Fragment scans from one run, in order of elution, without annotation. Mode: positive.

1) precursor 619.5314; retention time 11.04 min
m/z, Height
145.969, 88
158.965, 101
200.951, 156
201.971, 90
201.993, 90
230.927, 97
254.287, 95
265.981, 115
282.319, 94
286.969, 134
298.925, 88
321.213, 115
362.931, 83
366.906, 94
409.902, 125
422.864, 83
430.924, 81
447.355, 88
485.348, 80
617.442, 127
617.922, 106
619.534, 1000

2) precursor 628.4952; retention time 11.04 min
m/z, Height
123.044, 156
129.988, 146
135.007, 109
158.970, 153
162.021, 138
200.956, 288
226.953, 486
243.944, 125
256.969, 127
311.212, 203
354.891, 138
355.027, 161
434.904, 161
455.346, 146
475.277, 143
482.813, 138
494.586, 125
556.822, 138
560.511, 1000
561.517, 304
562.443, 138
562.505, 213

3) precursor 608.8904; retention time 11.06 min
m/z, Height
129.988, 116
135.006, 120
150.144, 100
158.957, 120
200.955, 1000
201.961, 124
226.951, 208
255.135, 124
265.967, 154
268.966, 106
270.981, 208
282.316, 350
283.321, 138
321.134, 110
322.863, 102
336.933, 216
356.086, 122
399.994, 126
437.035, 130
445.971, 104
547.516, 104
550.323, 98

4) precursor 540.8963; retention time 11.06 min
m/z, Height
134.019, 153
135.003, 265
135.025, 156
147.002, 148
150.129, 153
158.968, 396
180.186, 173
197.969, 150
200.955, 1000
202.992, 148
213.117, 145
226.955, 571
236.236, 142
264.277, 362
264.320, 159
265.273, 326
270.281, 136
283.291, 153
298.918, 139
339.137, 167
407.138, 153
494.515, 139

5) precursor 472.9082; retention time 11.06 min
m/z, Height
116.056, 244
129.983, 218
130.993, 213
132.991, 689
133.064, 293
135.002, 1000
158.968, 609
162.947, 218
172.112, 236
197.085, 258
197.977, 267
198.984, 200
200.959, 347
226.953, 493
235.211, 187
239.966, 209
261.140, 218
267.068, 262
311.138, 200
405.157, 236
471.332, 351
471.389, 204

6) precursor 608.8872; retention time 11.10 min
m/z, Height
123.042, 122
129.988, 101
134.014, 101
135.007, 101
200.954, 1000
201.961, 107
221.088, 90
226.953, 186
239.094, 178
265.962, 99
267.978, 97
270.981, 179
282.324, 159
336.940, 162
355.074, 142
375.134, 92
415.054, 129
510.805, 89
533.331, 124
538.588, 87
577.911, 102
606.415, 90

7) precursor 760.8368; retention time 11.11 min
m/z, Height
134.999, 266
150.136, 219
158.991, 240
184.076, 1000
192.063, 223
200.957, 271
216.923, 378
226.956, 691
265.962, 262
282.958, 219
337.943, 258
362.930, 258
404.288, 240
421.940, 245
466.863, 249
472.909, 266
502.870, 236
530.792, 296
620.531, 318
645.552, 240
689.510, 219
715.466, 245

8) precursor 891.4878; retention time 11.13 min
m/z, Height
158.964, 203
226.955, 925
265.965, 150
268.955, 165
270.982, 137
294.945, 1000
312.963, 162
430.903, 143
488.888, 181
519.219, 143
540.900, 193
567.889, 118
608.902, 134
614.469, 140
619.551, 118
622.889, 131
676.890, 196
692.874, 143
740.775, 168
749.805, 125
779.882, 174
820.623, 153

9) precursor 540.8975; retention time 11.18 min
m/z, Height
129.993, 372
135.004, 548
148.085, 244
158.966, 844
172.112, 200
184.921, 248
197.974, 208
200.954, 1000
201.955, 204
224.089, 200
226.950, 680
230.930, 240
239.057, 204
264.278, 212
265.963, 280
267.130, 240
270.980, 304
398.886, 236
409.185, 236
452.839, 228
473.344, 232
494.549, 404

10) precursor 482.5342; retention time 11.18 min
m/z, Height
123.044, 117
127.149, 112
158.966, 110
226.257, 182
230.247, 122
254.292, 220
258.282, 107
259.294, 135
276.944, 117
282.316, 140
286.979, 115
296.332, 117
301.145, 110
306.149, 160
352.975, 122
356.908, 152
426.893, 147
441.307, 117
464.529, 230
465.533, 155
480.549, 250
482.534, 1000

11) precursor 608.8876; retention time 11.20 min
m/z, Height
135.004, 264
158.958, 327
159.119, 105
187.033, 115
200.956, 1000
201.956, 125
202.962, 135
220.097, 117
226.950, 222
265.967, 190
269.317, 105
270.982, 179
271.979, 117
282.317, 474
283.324, 167
311.173, 121
322.130, 111
336.928, 333
378.908, 181
404.925, 145
520.586, 165
538.597, 117

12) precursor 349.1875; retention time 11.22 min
m/z, Height
110.854, 23
216.038, 172
218.044, 172
260.240, 169
291.168, 149
347.185, 126
347.241, 211
347.267, 130
349.186, 1000

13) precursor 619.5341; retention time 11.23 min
m/z, Height
158.969, 205
210.095, 159
226.954, 215
270.985, 166
279.098, 192
343.210, 169
382.295, 176
390.848, 176
418.940, 209
419.050, 179
464.865, 172
469.921, 199
482.157, 159
482.205, 195
512.007, 185
532.871, 185
551.359, 189
577.375, 172
586.367, 172
608.912, 222
617.405, 162
619.533, 1000

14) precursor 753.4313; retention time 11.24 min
m/z, Height
135.001, 160
158.966, 181
161.022, 149
200.957, 176
205.043, 138
226.953, 250
266.171, 165
270.988, 141
283.115, 152
307.006, 141
329.263, 141
344.941, 136
404.921, 176
430.936, 144
642.825, 141
685.443, 1000
686.442, 737
687.452, 231
688.434, 133
709.378, 269
710.385, 207
711.392, 247

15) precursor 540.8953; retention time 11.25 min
m/z, Height
122.071, 143
129.990, 159
132.991, 174
135.005, 296
157.122, 183
158.964, 177
159.968, 140
197.978, 192
198.992, 171
200.955, 1000
201.962, 149
226.951, 335
229.113, 192
256.300, 159
265.962, 216
270.979, 268
276.931, 165
293.179, 137
318.938, 152
339.155, 180
344.853, 131
430.845, 183

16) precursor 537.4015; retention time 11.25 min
m/z, Height
129.990, 289
135.004, 207
151.976, 277
158.965, 207
178.988, 194
197.983, 236
200.956, 1000
226.951, 306
230.936, 302
242.941, 190
254.284, 384
265.965, 607
276.037, 244
282.295, 194
327.118, 236
338.917, 240
355.174, 207
356.123, 198
369.213, 203
430.866, 248
534.826, 256
537.401, 335

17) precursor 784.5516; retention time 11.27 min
m/z, Height
122.097, 1000
123.096, 332
124.091, 186
158.968, 186
184.043, 207
184.074, 756
185.081, 210
226.951, 617
317.188, 193
375.957, 203
379.944, 217
466.867, 285
566.860, 193
573.223, 190
607.396, 501
663.462, 420
685.459, 271
686.457, 264
715.509, 183
725.546, 295
757.601, 203
782.608, 207

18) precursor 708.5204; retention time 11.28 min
m/z, Height
216.935, 227
221.940, 84
226.953, 154
284.064, 87
337.260, 96
354.341, 101
369.894, 92
412.941, 86
420.882, 147
439.151, 92
495.271, 247
551.333, 453
552.334, 127
553.361, 89
607.396, 704
608.403, 405
609.404, 129
639.498, 116
663.462, 1000
664.471, 292
665.456, 120
705.366, 90

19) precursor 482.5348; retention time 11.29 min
m/z, Height
135.002, 68
156.170, 77
218.076, 64
218.917, 64
226.258, 148
227.268, 82
228.261, 71
230.933, 55
254.283, 91
255.288, 64
266.109, 78
282.306, 178
283.309, 66
296.332, 61
299.293, 74
310.356, 69
322.866, 58
344.849, 59
352.406, 83
360.962, 63
464.532, 131
482.535, 1000

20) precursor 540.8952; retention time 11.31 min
m/z, Height
129.989, 172
132.984, 185
135.003, 346
158.968, 340
198.956, 135
200.824, 221
200.954, 1000
201.960, 152
226.955, 439
244.980, 139
254.290, 139
265.972, 135
268.941, 168
270.980, 178
351.172, 135
356.097, 188
377.199, 205
423.175, 168
492.561, 175
538.306, 182
538.611, 152
539.290, 175

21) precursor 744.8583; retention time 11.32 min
m/z, Height
158.966, 533
184.078, 364
200.954, 606
226.955, 945
265.965, 333
270.981, 515
336.935, 873
354.934, 352
362.063, 339
366.913, 339
404.922, 1000
406.956, 455
414.265, 339
430.924, 540
469.932, 339
472.905, 842
474.942, 418
474.986, 339
541.897, 400
570.857, 364
665.321, 370
705.155, 358

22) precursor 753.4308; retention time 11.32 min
m/z, Height
158.968, 415
184.077, 264
200.966, 241
226.955, 1000
242.838, 283
243.950, 283
264.929, 250
267.133, 231
281.938, 288
336.945, 392
366.906, 283
422.889, 288
483.539, 250
498.306, 250
498.915, 250
624.867, 241
685.443, 703
688.444, 264
709.383, 344
710.377, 646
711.394, 382
750.527, 236

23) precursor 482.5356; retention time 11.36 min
m/z, Height
50.051, 50
129.989, 46
162.950, 55
226.251, 64
226.951, 51
227.251, 42
230.252, 53
230.933, 44
242.293, 51
254.288, 142
255.291, 81
258.282, 82
259.293, 44
267.127, 49
282.319, 111
286.317, 47
305.043, 52
464.527, 162
465.530, 87
480.297, 48
480.572, 56
482.537, 1000

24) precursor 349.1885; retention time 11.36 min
m/z, Height
129.983, 138
204.095, 188
218.035, 20
319.204, 101
347.189, 157
347.274, 138
349.185, 1000

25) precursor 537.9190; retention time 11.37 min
m/z, Height
129.991, 147
158.968, 311
183.072, 111
197.976, 265
200.955, 1000
224.918, 125
226.957, 111
239.959, 137
249.112, 101
256.269, 108
265.962, 128
282.313, 118
284.298, 140
313.164, 111
374.159, 140
432.213, 116
460.332, 111
472.336, 101
482.542, 125
483.552, 128
535.429, 123
536.332, 116

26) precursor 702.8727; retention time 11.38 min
m/z, Height
158.967, 84
184.078, 31
200.944, 34
226.954, 1000
227.966, 39
229.963, 46
294.944, 129
330.253, 31
339.288, 35
352.912, 41
362.933, 127
363.934, 54
366.920, 33
430.918, 73
432.913, 36
498.904, 31
543.523, 34
544.530, 50
556.888, 41
586.873, 42
608.941, 36
701.365, 34

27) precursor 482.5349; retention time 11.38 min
m/z, Height
158.968, 37
162.942, 45
171.006, 37
213.251, 44
226.250, 78
227.265, 70
230.251, 47
234.049, 37
240.265, 50
254.290, 158
255.290, 42
258.278, 104
282.316, 68
286.310, 37
295.148, 41
312.080, 40
325.177, 39
410.450, 44
414.281, 43
441.305, 46
464.522, 97
482.535, 1000

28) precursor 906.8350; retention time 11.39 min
m/z, Height
158.966, 172
226.953, 1000
227.006, 178
227.961, 178
265.971, 200
294.942, 637
362.930, 584
367.044, 163
375.940, 178
430.920, 763
432.925, 259
498.911, 335
566.897, 314
595.865, 194
606.812, 169
627.552, 169
634.912, 203
636.814, 191
642.845, 160
692.246, 182
791.776, 154
846.785, 157

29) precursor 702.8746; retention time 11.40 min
m/z, Height
124.997, 38
158.964, 65
184.073, 82
187.103, 41
226.954, 1000
227.959, 65
228.959, 33
294.941, 40
295.946, 45
325.012, 45
362.936, 253
363.942, 57
364.261, 40
396.848, 52
430.921, 131
457.229, 34
464.912, 36
466.895, 36
522.821, 41
598.112, 43
620.795, 37
666.985, 35

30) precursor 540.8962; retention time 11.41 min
m/z, Height
129.989, 125
135.004, 407
158.965, 154
174.951, 157
181.081, 142
197.973, 163
198.964, 113
200.954, 1000
202.993, 145
226.957, 267
228.965, 122
242.925, 166
265.967, 157
267.130, 131
270.979, 218
319.172, 142
385.176, 131
441.251, 142
522.532, 206
523.551, 122
539.262, 163
539.378, 137

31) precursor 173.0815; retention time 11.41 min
m/z, Height
118.069, 359
130.065, 451
135.106, 352
144.080, 472
156.078, 423
158.099, 648
159.094, 1000

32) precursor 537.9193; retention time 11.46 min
m/z, Height
129.990, 1000
132.986, 191
135.004, 173
147.002, 152
150.139, 143
158.966, 170
162.945, 221
178.999, 161
197.979, 302
200.957, 726
214.214, 152
232.936, 212
265.963, 325
266.288, 194
271.120, 140
485.190, 152
492.550, 194
497.294, 140
498.848, 239
532.430, 170
535.339, 152
536.339, 158

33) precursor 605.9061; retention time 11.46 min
m/z, Height
128.955, 221
129.983, 221
130.001, 118
158.966, 219
197.980, 162
200.956, 1000
226.955, 205
235.168, 132
241.964, 146
258.913, 125
265.965, 556
268.966, 128
271.100, 146
278.191, 130
282.319, 250
283.325, 148
375.330, 141
413.269, 255
520.578, 219
538.823, 130
564.659, 125
603.425, 155

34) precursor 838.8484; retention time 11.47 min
m/z, Height
135.007, 117
158.969, 133
173.082, 106
226.955, 1000
270.982, 104
289.910, 106
294.943, 246
318.995, 97
353.312, 106
362.931, 747
363.937, 273
364.944, 117
430.920, 937
431.927, 149
432.921, 181
448.939, 111
498.904, 206
499.935, 113
566.895, 129
776.588, 109
835.530, 99
836.660, 142

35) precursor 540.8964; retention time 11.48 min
m/z, Height
123.047, 138
129.992, 127
130.097, 108
132.989, 105
135.001, 149
135.044, 147
136.008, 138
158.966, 176
200.954, 1000
202.993, 116
226.958, 204
255.291, 110
265.967, 149
268.945, 105
269.301, 101
282.322, 130
310.921, 116
330.887, 108
336.927, 105
404.925, 130
412.844, 171
539.346, 103

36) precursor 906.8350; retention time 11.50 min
m/z, Height
158.972, 157
200.957, 155
226.956, 938
294.945, 564
362.934, 668
363.940, 166
364.939, 205
394.884, 169
430.919, 1000
431.917, 163
432.926, 194
474.999, 163
498.906, 677
499.933, 166
566.896, 399
567.951, 199
576.453, 188
582.912, 197
634.890, 219
634.897, 242
764.723, 143
844.667, 146

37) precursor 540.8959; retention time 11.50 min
m/z, Height
130.993, 79
132.991, 86
133.991, 96
135.005, 241
158.971, 132
200.955, 1000
201.959, 116
226.955, 143
228.959, 138
243.937, 90
243.996, 114
254.023, 118
254.283, 90
265.960, 193
267.970, 81
270.982, 421
282.315, 92
311.324, 88
341.365, 88
366.911, 92
497.338, 77
501.358, 107

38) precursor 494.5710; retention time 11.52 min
m/z, Height
128.147, 65
153.082, 75
158.968, 50
175.958, 83
205.100, 71
216.934, 46
218.923, 57
226.952, 58
230.927, 70
240.277, 54
242.286, 206
253.108, 67
293.025, 50
293.179, 57
311.036, 82
357.149, 81
363.268, 61
397.276, 54
417.280, 60
492.265, 49
492.318, 44
494.573, 1000

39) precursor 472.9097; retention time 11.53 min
m/z, Height
129.994, 567
132.993, 387
134.021, 420
135.006, 713
136.008, 373
158.965, 673
162.937, 360
200.007, 353
200.956, 1000
226.954, 313
261.117, 393
265.967, 473
269.938, 387
270.975, 420
271.041, 253
271.992, 267
279.188, 220
280.299, 267
334.855, 273
402.282, 487
413.257, 227
471.336, 307

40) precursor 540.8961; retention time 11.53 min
m/z, Height
129.989, 408
132.986, 211
135.003, 942
136.007, 309
150.130, 233
158.966, 202
158.983, 229
171.064, 260
197.082, 247
200.955, 1000
205.984, 215
226.956, 260
227.042, 256
237.116, 224
254.289, 229
255.119, 247
265.965, 345
270.979, 197
336.923, 242
418.252, 287
499.226, 233
533.864, 220

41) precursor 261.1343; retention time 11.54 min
m/z, Height
121.087, 317
122.097, 458
135.002, 458
178.980, 600
190.151, 358
234.122, 425
245.132, 533
261.135, 1000

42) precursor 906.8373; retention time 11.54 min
m/z, Height
135.004, 112
202.985, 109
216.931, 121
226.955, 569
227.955, 144
235.135, 144
253.108, 134
263.121, 121
265.967, 130
294.947, 198
362.928, 626
380.965, 169
430.922, 1000
432.921, 121
495.143, 123
497.960, 198
498.905, 260
563.921, 105
566.892, 321
567.897, 171
606.572, 116
903.844, 112

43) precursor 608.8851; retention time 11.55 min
m/z, Height
129.990, 330
135.004, 801
158.966, 197
159.973, 153
200.954, 1000
226.951, 217
249.115, 136
265.966, 179
268.941, 237
270.982, 315
271.120, 165
282.318, 335
283.318, 309
323.049, 173
328.343, 194
336.930, 142
342.134, 153
420.857, 182
524.598, 147
538.856, 142
543.230, 159
557.818, 145

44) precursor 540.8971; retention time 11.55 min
m/z, Height
129.990, 155
130.995, 161
135.005, 503
150.131, 161
158.964, 177
190.041, 180
197.977, 155
200.953, 1000
202.990, 149
207.005, 218
226.955, 174
227.081, 165
254.293, 146
269.046, 193
269.993, 225
270.977, 196
282.312, 168
400.129, 152
471.328, 174
475.793, 152
492.539, 184
520.594, 146

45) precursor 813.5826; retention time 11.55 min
m/z, Height
135.004, 54
150.130, 1000
151.131, 199
158.963, 97
184.074, 152
200.954, 178
226.955, 167
267.120, 56
268.965, 98
336.926, 163
404.927, 188
472.905, 51
475.281, 80
499.898, 51
540.927, 51
656.317, 56
746.488, 51
752.550, 51
787.370, 62
810.590, 168
810.812, 56
811.613, 82

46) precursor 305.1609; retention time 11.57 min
m/z, Height
91.060, 236
92.057, 335
159.086, 261
212.243, 1000
213.236, 248
289.185, 311
303.134, 199
305.164, 571

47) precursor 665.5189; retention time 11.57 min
m/z, Height
125.070, 120
200.953, 224
226.955, 186
242.928, 128
255.934, 142
258.903, 133
260.905, 157
283.275, 130
289.151, 120
307.973, 125
311.289, 157
325.069, 120
326.907, 142
352.901, 145
362.927, 137
420.882, 123
462.966, 135
468.873, 161
571.185, 125
598.414, 128
663.550, 137
665.516, 1000

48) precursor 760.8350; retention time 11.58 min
m/z, Height
135.004, 402
146.968, 264
158.969, 234
184.073, 732
184.094, 251
216.927, 678
226.953, 1000
255.962, 293
265.966, 234
270.980, 276
284.910, 289
287.971, 243
336.924, 423
352.905, 406
353.914, 280
362.939, 356
420.889, 260
430.925, 301
474.954, 255
608.892, 284
691.530, 360
758.582, 251

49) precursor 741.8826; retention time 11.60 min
m/z, Height
158.967, 346
184.074, 516
200.954, 516
205.045, 199
226.955, 1000
236.978, 222
265.966, 510
266.971, 190
268.962, 167
270.020, 196
270.975, 216
294.935, 177
336.929, 441
337.936, 196
362.936, 255
367.918, 242
381.307, 294
404.917, 506
472.903, 235
512.930, 180
547.124, 216
607.385, 167

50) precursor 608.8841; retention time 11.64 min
m/z, Height
129.989, 170
132.988, 153
135.004, 227
158.964, 144
200.955, 1000
226.956, 271
227.237, 109
227.270, 124
265.286, 133
265.967, 269
268.961, 129
270.981, 343
282.317, 413
283.326, 275
284.322, 109
294.935, 114
310.917, 127
466.897, 146
510.841, 148
556.841, 131
606.341, 114
607.278, 105

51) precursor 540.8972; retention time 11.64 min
m/z, Height
90.977, 156
106.950, 201
129.988, 161
132.989, 147
135.003, 309
158.968, 142
200.953, 1000
205.091, 159
226.951, 241
242.950, 147
254.288, 178
265.965, 156
268.305, 156
268.971, 167
293.121, 130
294.957, 170
310.938, 178
336.933, 295
407.146, 161
407.263, 145
471.082, 133
521.589, 133

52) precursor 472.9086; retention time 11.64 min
m/z, Height
129.987, 432
132.968, 446
132.984, 410
135.002, 690
137.066, 360
137.157, 353
158.965, 921
163.011, 295
173.100, 432
181.085, 403
193.082, 302
200.956, 1000
230.930, 453
267.140, 353
270.980, 403
292.008, 396
360.334, 460
376.137, 410
387.335, 410
429.240, 425
457.289, 245
471.334, 734

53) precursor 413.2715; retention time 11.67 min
m/z, Height
150.130, 1000
150.170, 351
151.133, 569
201.846, 293
237.027, 236
250.181, 253
253.146, 195
279.161, 57
300.161, 419
301.152, 218
322.874, 224
343.210, 270
349.183, 281
372.179, 126
390.219, 69
411.168, 224

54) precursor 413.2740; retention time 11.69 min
m/z, Height
142.936, 319
150.128, 1000
165.050, 468
301.155, 248
338.353, 404
346.122, 312
351.183, 411
368.235, 270
371.166, 177
388.036, 312

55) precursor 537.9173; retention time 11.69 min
m/z, Height
90.980, 369
116.051, 364
129.987, 580
149.116, 256
158.966, 472
159.968, 287
175.038, 287
197.978, 1000
200.954, 877
201.075, 338
221.976, 287
226.955, 456
240.928, 231
247.109, 415
254.288, 236
265.963, 272
294.144, 267
296.305, 302
305.168, 292
439.785, 251
493.559, 246
535.340, 333

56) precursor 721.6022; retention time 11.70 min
m/z, Height
158.967, 197
184.080, 152
200.955, 178
226.956, 916
227.960, 155
232.927, 184
242.937, 162
243.946, 337
244.986, 155
270.988, 178
287.121, 155
297.004, 207
311.072, 162
336.936, 272
362.932, 175
378.916, 184
380.961, 262
401.939, 191
485.918, 159
540.492, 152
589.557, 152
721.607, 1000

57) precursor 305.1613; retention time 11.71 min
m/z, Height
91.063, 395
92.063, 318
212.236, 488
218.052, 124
261.149, 264
277.163, 419
305.161, 1000

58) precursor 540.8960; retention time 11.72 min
m/z, Height
132.989, 152
135.003, 609
153.010, 134
158.963, 292
197.977, 121
200.955, 1000
201.954, 115
202.951, 143
226.955, 397
254.909, 109
255.001, 202
265.965, 152
270.983, 233
353.185, 180
378.239, 118
407.130, 106
426.255, 165
472.362, 127
475.325, 165
497.294, 174
498.319, 130
538.260, 118

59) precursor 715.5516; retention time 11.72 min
m/z, Height
158.966, 218
172.980, 180
184.070, 225
200.962, 204
226.954, 543
268.938, 170
304.980, 221
362.925, 270
375.946, 208
378.925, 173
381.311, 194
432.930, 218
484.358, 270
512.885, 177
513.972, 280
582.914, 208
635.328, 260
647.566, 1000
648.570, 650
649.576, 197
711.569, 183
711.676, 183

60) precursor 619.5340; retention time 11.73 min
m/z, Height
158.966, 353
179.066, 220
200.955, 248
225.091, 261
226.957, 362
254.217, 193
254.252, 307
268.945, 307
270.988, 220
279.031, 266
313.146, 220
313.276, 239
336.120, 271
362.925, 248
366.910, 206
393.240, 248
404.913, 216
439.309, 257
443.252, 252
580.862, 252
617.406, 266
619.537, 1000

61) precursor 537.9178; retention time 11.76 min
m/z, Height
107.971, 184
129.988, 540
132.963, 204
132.989, 188
135.004, 244
197.974, 184
198.995, 192
200.956, 1000
219.955, 204
226.951, 256
230.929, 232
240.262, 196
265.963, 232
270.330, 176
271.120, 196
282.316, 228
298.925, 192
336.939, 244
338.921, 192
482.525, 180
492.564, 188
499.248, 224

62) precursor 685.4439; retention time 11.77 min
m/z, Height
137.054, 74
150.136, 76
163.945, 68
200.959, 68
211.039, 65
226.952, 79
270.979, 111
294.943, 75
298.113, 67
301.221, 100
335.261, 62
355.065, 90
366.919, 105
375.940, 67
378.909, 75
455.150, 60
461.388, 60
617.502, 78
619.534, 1000
620.540, 234
683.648, 67
685.438, 349

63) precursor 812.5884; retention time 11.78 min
m/z, Height
150.130, 1000
158.970, 97
184.983, 102
215.074, 95
226.954, 389
265.965, 102
270.985, 117
323.944, 92
362.931, 144
406.982, 105
430.914, 136
469.925, 94
516.922, 92
538.914, 90
540.899, 217
542.912, 94
567.908, 95
605.901, 87
648.553, 102
742.558, 103
809.580, 102
810.607, 213

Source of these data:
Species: Homo sapiens
Instrument: maXis
Preparation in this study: Sputum extracted sequentially with ethyl acetate then methanol, dried and redissolved in methanol. Bruker maXis qTOF, water/acetonitrile gradient with 0.1% formic acid, 840 s run, positive ion data-dependent MS/MS.
Method: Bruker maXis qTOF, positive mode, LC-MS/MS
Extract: ethyl acetate then methanol
Clinical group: cystic fibrosis
Material: sputum
Project: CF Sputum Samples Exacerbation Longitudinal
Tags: cystic fibrosis, sputum
MassIVE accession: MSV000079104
